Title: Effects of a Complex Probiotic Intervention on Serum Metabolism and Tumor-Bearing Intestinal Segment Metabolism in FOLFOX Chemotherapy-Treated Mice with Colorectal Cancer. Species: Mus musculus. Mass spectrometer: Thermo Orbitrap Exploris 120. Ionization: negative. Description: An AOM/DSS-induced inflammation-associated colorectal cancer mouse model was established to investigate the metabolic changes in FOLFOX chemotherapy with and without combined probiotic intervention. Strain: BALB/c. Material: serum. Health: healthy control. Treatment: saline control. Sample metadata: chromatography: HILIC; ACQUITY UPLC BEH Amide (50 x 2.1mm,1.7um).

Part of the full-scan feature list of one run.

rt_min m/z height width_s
1.41 1048.683 2.5e5 32
1.41 123.949 2.1e5 32
1.41 642.327 1.6e5 30
1.41 838.746 9.9e4 17
1.43 1106.012 2.0e5 31
1.43 1173.764 1.7e5 27
1.43 834.008 1.7e5 31
1.43 1103.517 1.4e5 28
1.43 983.003 1.3e5 13
1.43 496.295 1.0e5 9
1.43 1092.016 8.8e4 7
1.44 944.008 8.8e5 31
1.44 87.972 4.2e5 32
1.44 917.507 2.4e5 30
1.44 891.505 1.7e5 27
1.44 903.258 1.6e5 28
1.44 916.010 1.3e5 30
1.44 313.237 1.1e5 10
1.44 1183.520 1.1e5 5
1.44 809.534 1.1e5 9
1.44 1108.007 9.6e4 4
1.44 917.754 9.0e4 5
1.45 1077.514 2.5e5 26
1.45 125.946 2.0e5 31
1.45 1063.266 1.3e5 15
1.45 1130.518 9.6e4 5
1.45 873.660 9.1e4 5
1.45 695.662 8.6e4 5
1.46 229.047 1.1e6 10
1.46 89.969 3.2e5 32
1.46 163.039 2.4e5 16
1.46 1019.338 2.0e5 31
1.46 977.347 1.9e5 30
1.46 947.337 1.3e5 20
1.47 944.508 8.0e5 30
1.47 837.564 3.4e5 13
1.47 1079.012 2.9e5 27
1.47 941.512 2.3e5 15
1.47 1013.347 2.3e5 30
1.47 730.499 2.2e5 29
